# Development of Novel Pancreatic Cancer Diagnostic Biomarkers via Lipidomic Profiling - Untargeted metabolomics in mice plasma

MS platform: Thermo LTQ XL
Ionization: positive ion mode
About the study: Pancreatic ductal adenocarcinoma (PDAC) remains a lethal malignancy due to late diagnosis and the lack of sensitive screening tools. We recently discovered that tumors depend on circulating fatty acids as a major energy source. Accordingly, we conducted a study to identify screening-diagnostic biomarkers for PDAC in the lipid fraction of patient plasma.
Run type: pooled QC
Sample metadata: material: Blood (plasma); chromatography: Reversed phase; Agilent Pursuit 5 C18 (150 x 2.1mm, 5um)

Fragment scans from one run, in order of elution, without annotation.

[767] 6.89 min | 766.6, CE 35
326.6 2
330.2 6
339.4 2
480.4 18
515.5 2
526.5 100
528.9 2
556.9 2
583.5 13
610.9 4
624.6 14
625.7 60
705.8 7
706.6 18
707.5 18
722.4 28
723.8 3

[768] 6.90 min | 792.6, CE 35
445.7 6
478.4 6
481.8 7
482.5 31
492.6 19
493.5 6
502.5 7
504.2 6
506.6 13
510.7 6
526.5 70
534.9 14
550.3 13
551.4 14
552.6 24
608.6 18
609.7 34
612.2 7
621.8 15
623.6 12
650.8 26
651.7 100
654.5 9
663.0 21
664.7 6
721.4 9
731.9 53
732.7 87
733.7 53
748.0 8
748.8 8
754.7 10
773.8 6
774.9 9
778.7 7
780.7 79

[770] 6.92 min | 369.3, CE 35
109.0 10
119.0 12
120.9 16
122.9 9
133.0 17
135.0 60
147.0 52
148.9 45
159.1 8
161.0 86
163.0 27
165.0 10
175.0 53
177.1 9
179.1 13
187.1 12
189.1 63
201.1 20
203.1 66
205.1 22
215.1 48
217.2 24
219.2 31
229.2 32
233.2 62
243.2 100
245.2 18
247.2 24
257.2 77
259.2 61
271.2 16
273.3 41
285.3 15
287.2 58
299.4 10
313.3 23

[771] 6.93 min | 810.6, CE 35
467.5 3
469.4 2
475.0 3
478.6 4
490.4 3
502.4 12
504.5 5
522.4 10
523.4 3
527.5 9
528.5 14
530.7 24
546.5 9
548.4 19
553.5 2
581.8 7
604.6 6
614.6 3
624.7 17
625.7 17
626.5 26
627.5 11
697.3 2
738.1 3
748.4 4
749.6 24
750.7 100
751.7 24
753.0 5
779.9 2
789.6 3
791.5 4
808.3 5

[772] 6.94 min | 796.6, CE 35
492.5 4
510.6 4
526.4 4
611.8 2
612.7 15
613.7 4
735.9 3
736.8 33
737.5 100

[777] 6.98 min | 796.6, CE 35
526.5 4
590.6 2
611.7 6
612.7 31
613.5 10
735.7 8
736.7 75
737.6 100
738.7 3

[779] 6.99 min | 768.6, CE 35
236.2 2
332.6 5
338.9 3
375.3 7
461.2 3
464.5 22
480.5 5
482.0 17
482.6 43
485.6 4
516.9 6
517.9 3
520.5 2
526.6 40
527.5 34
528.5 13
545.7 7
549.3 7
563.7 10
564.7 5
585.6 67
626.6 29
627.7 100
633.7 6
679.6 3
681.8 7
687.6 6
695.7 3
707.7 13
708.6 27
709.5 94
728.0 5
733.9 3
740.4 4
751.0 6
751.7 7

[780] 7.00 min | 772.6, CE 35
270.4 4
394.6 6
409.4 5
412.2 11
463.6 4
492.4 35
502.4 53
505.8 6
506.6 3
510.6 40
519.0 6
520.6 47
521.7 13
522.9 24
523.9 15
546.6 5
588.8 5
589.7 10
594.5 4
602.8 5
619.7 4
631.0 9
631.8 5
648.7 3
649.7 5
669.6 4
673.7 4
686.2 3
712.4 12
713.7 18
728.6 11
729.6 100
730.9 4
753.5 4
754.6 8
755.7 4

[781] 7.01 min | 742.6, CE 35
443.2 3
473.8 2
480.6 16
489.2 3
489.9 4
490.8 4
502.5 58
503.8 4
536.5 3
537.5 2
558.5 2
559.7 4
601.6 100
681.7 5
682.6 41
683.6 20
684.7 6
711.5 2
723.6 3

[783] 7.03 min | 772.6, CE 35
266.4 6
421.3 5
429.5 5
463.4 8
473.6 6
477.5 8
486.7 5
492.1 15
492.7 47
502.5 100
507.7 5
510.5 72
517.0 7
518.8 8
519.9 14
520.8 82
521.7 17
522.7 24
523.7 13
546.5 8
547.6 5
575.6 5
577.3 5
589.7 16
626.0 5
630.7 8
631.7 12
647.7 19
649.8 15
672.9 12
712.9 14
713.7 23
714.8 7
727.3 7
729.6 61
747.8 6

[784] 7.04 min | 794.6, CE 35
589.6 4
611.6 54
612.6 4
735.5 100
736.6 7
780.6 5

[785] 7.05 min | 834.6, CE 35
506.5 3
550.5 4
649.6 23
650.6 41
651.7 12
773.5 50
774.6 100
775.6 30

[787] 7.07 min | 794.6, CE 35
465.4 3
508.6 2
589.7 5
611.6 63
612.6 6
735.0 13
735.6 100
736.6 7
780.6 4

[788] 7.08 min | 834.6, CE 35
506.4 6
524.5 8
550.4 9
628.7 2
649.7 12
650.6 35
651.7 16
773.5 25
774.5 100
775.6 18

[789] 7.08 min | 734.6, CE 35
284.4 2
311.5 3
422.5 2
453.7 5
478.5 100
479.9 4
480.7 12
495.1 9
496.5 78
508.7 8
509.7 8
514.2 4
521.0 3
523.0 16
524.0 7
537.5 2
538.9 5
551.8 14
609.8 3
635.5 2
662.8 2
673.8 10
674.7 7
675.7 3
699.7 3
701.1 8
717.0 2

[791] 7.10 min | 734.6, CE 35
239.4 4
253.5 5
261.3 8
343.4 6
365.6 4
422.1 3
422.9 6
440.9 5
466.7 8
478.5 100
479.7 2
480.5 8
481.7 2
494.8 4
496.5 83
508.8 2
510.6 10
523.9 2
538.8 2
543.7 4
551.5 8
559.7 4
573.1 5
584.0 4
607.7 4
715.4 3

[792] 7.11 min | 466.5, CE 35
200.1 5
213.6 2
226.4 2
228.2 34
229.3 4
242.2 100
243.3 11
254.2 2
256.3 67
257.4 12
270.3 29
271.3 4
284.2 15
285.4 3
298.4 14
310.6 2
312.4 16
313.4 3
326.3 9
340.5 6
341.4 2
354.7 4
407.4 5
433.4 5
435.5 2
438.8 2
447.3 4
448.6 6
449.5 5

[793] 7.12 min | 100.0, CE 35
56.0 16
56.8 26
58.8 100
68.9 38
80.8 31
82.8 43
100.1 67

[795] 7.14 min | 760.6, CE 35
284.0 7
445.4 5
461.9 6
478.5 38
480.8 7
490.6 4
496.2 75
497.4 27
504.3 100
505.2 21
506.5 12
522.1 9
537.0 7
577.5 4
699.2 4
701.2 15
740.6 3
741.9 3

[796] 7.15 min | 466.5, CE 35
186.0 2
200.3 3
214.1 10
228.2 25
229.3 2
242.2 100
243.2 13
256.2 53
257.1 7
266.2 2
268.4 2
270.3 24
271.4 6
284.5 11
285.5 4
289.1 2
298.4 8
299.3 2
311.1 2
312.4 14
324.3 2
326.4 9
327.4 5
340.4 3
350.3 2
354.4 5
407.3 2
410.7 4
423.5 2
447.6 4
448.6 5
449.5 5

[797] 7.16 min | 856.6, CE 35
673.6 49
674.7 12
797.6 100
798.6 19

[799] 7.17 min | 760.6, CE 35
429.4 5
445.6 8
478.4 100
479.5 5
495.9 16
496.5 65
497.7 3
504.4 82
507.8 9
509.7 34
523.1 13
534.0 4
577.6 14
579.2 4
743.1 3

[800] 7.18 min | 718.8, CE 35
464.7 3
466.6 52
467.7 14
492.7 7
494.6 100
495.7 30
522.7 2
523.8 2
577.6 48
578.7 5

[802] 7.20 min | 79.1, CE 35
78.8 100

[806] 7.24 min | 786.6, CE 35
311.1 3
429.4 3
478.3 5
479.6 2
492.0 4
496.5 3
497.6 4
500.5 2
502.4 7
503.8 15
504.6 61
506.5 10
520.8 4
521.5 3
522.5 35
523.4 4
524.6 7
529.6 6
532.6 7
533.7 3
535.2 7
560.7 2
574.6 2
600.5 10
601.6 13
602.6 31
603.8 11
670.7 2
683.5 3
725.7 19
726.6 100
727.5 9
740.7 4
744.0 5
758.1 3

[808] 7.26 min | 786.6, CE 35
294.6 5
414.6 3
421.7 2
459.6 3
478.6 4
482.6 4
497.5 3
502.6 6
504.5 100
505.5 5
506.5 2
522.3 44
523.5 6
529.4 8
545.8 2
548.6 5
551.6 4
600.7 6
601.5 2
602.7 27
603.7 21
682.7 10
684.4 3
700.1 6
726.0 34
726.6 74
727.3 13
729.0 5
743.5 3
755.6 6
758.5 9
759.1 3
768.8 17

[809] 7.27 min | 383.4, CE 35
132.8 18
135.0 77
147.1 69
148.7 23
151.1 27
159.0 44
161.0 84
163.1 48
174.9 42
177.1 16
186.0 15
187.2 33
188.6 22
189.2 62
201.2 38
203.1 89
215.3 29
217.2 26
229.3 25
233.2 22
235.2 16
243.1 100
247.3 55
257.3 73
258.8 37
267.4 15
273.3 95
285.2 34
287.3 79
290.3 21
298.1 15
299.3 34
301.3 87
313.0 16
323.3 27
365.1 22

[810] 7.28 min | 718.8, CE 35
464.7 3
466.1 5
466.7 51
467.7 16
492.6 6
494.7 100
495.7 32
522.7 3
523.9 2
577.6 13

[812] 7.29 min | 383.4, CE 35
123.0 16
135.0 29
144.9 15
147.1 93
149.0 41
150.9 14
159.0 11
161.0 42
163.0 42
171.0 28
175.2 34
179.0 12
187.0 23
189.1 83
201.1 36
203.1 72
215.2 58
217.2 46
219.4 15
229.3 29
233.2 14
243.2 100
247.3 51
257.2 79
271.3 23
273.4 66
285.4 17
287.3 41
292.8 12
299.1 27
301.3 44
302.4 10
327.3 17
338.3 20
364.4 15
366.3 15

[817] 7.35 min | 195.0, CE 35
88.9 5
116.8 100
117.9 4
133.0 3
134.7 27
152.8 8
158.9 3
160.8 3
163.0 6
167.0 5
176.2 2
177.0 4
195.0 2

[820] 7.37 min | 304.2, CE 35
93.1 11
97.8 23
104.9 21
109.1 10
121.0 22
128.7 8
139.1 6
149.0 12
161.1 8
165.0 10
177.5 8
187.4 7
189.3 24
192.1 6
194.0 8
200.2 32
203.0 24
205.4 10
207.0 8
212.1 31
213.2 6
222.4 15
223.1 16
229.1 23
243.4 11
245.2 27
247.2 11
248.0 8
257.1 15
262.6 15
271.2 38
273.2 100
281.0 19
285.1 15
286.3 15
287.2 42

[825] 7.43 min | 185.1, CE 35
85.9 7
100.9 12
124.9 2
128.9 2
142.8 100
149.0 3
156.9 2
166.0 2
167.1 9

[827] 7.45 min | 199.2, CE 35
68.9 8
81.0 3
82.9 2
86.0 3
97.1 3
111.0 100
112.8 4
121.0 8
125.1 3
126.9 3
130.8 2
135.1 3
137.2 4
138.9 13
153.1 10
155.0 2
155.9 2
157.0 10
163.2 13
166.2 2
167.1 13
171.1 5
179.0 20
180.2 6
181.0 40
182.1 2
196.7 10

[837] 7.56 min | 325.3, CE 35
199.1 2
225.2 2
238.2 2
247.3 3
265.2 12
268.1 2
269.3 2
283.3 100
289.3 3
293.3 3
294.1 2
306.5 4
307.3 10
308.9 11

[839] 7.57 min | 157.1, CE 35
56.8 3
92.9 3
95.1 3
96.9 9
101.9 50
109.9 5
111.0 7
114.9 100
120.9 3
124.9 9
127.5 2
138.9 68
139.8 2
143.0 2

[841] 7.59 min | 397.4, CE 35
132.9 21
135.0 20
147.0 14
149.2 50
160.0 16
161.1 47
163.1 33
175.0 61
189.1 55
203.1 54
212.2 14
215.1 43
229.1 25
233.3 19
243.3 88
253.7 23
257.3 52
261.0 29
268.5 16
270.4 22
271.2 32
273.3 16
285.4 31
309.4 26
313.3 19
315.4 100
321.4 36
337.3 28
341.5 19
352.5 53
365.4 31
366.6 23
378.6 96
379.3 23
380.6 62
382.3 16

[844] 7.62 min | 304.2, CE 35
125.1 7
137.1 11
153.2 10
171.0 8
177.2 12
185.1 16
191.1 7
198.4 12
200.2 33
201.1 23
205.3 12
212.1 34
213.1 16
219.2 9
221.1 29
222.1 8
229.1 8
231.4 9
243.3 68
244.0 19
245.2 100
246.3 51
247.2 18
257.1 14
259.1 28
261.2 14
262.8 8
267.3 13
271.2 51
272.1 7
273.2 53
275.1 25
285.3 38
286.3 31
287.2 71
304.5 16

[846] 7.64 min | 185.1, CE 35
86.0 6
100.9 18
124.9 4
128.9 5
142.3 17
143.0 100
149.1 3
153.0 7
157.0 4
160.9 3
166.3 4
167.1 24

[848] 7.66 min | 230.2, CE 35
68.8 28
70.8 64
82.9 16
84.9 100
89.0 6
96.9 16
99.0 15
101.1 6
107.0 12
108.8 6
111.2 7
113.0 12
117.0 13
129.0 12
130.9 14
156.8 6
161.0 15
169.3 12
170.1 7
171.2 16
173.1 28
175.1 7
187.0 30
187.9 19
189.1 15
193.6 6
197.1 12
198.0 22
199.1 19
201.1 9
202.1 15
203.0 10
211.1 14
212.1 95
212.8 18
213.5 12

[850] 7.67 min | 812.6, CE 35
258.2 3
469.6 3
502.3 6
506.5 15
507.5 9
524.5 21
525.3 3
526.4 3
527.8 3
528.5 18
605.2 2
606.8 3
616.7 3
626.9 3
627.7 16
628.8 35
629.7 4
743.7 2
750.7 3
751.9 37
752.6 100
753.7 15
768.0 3
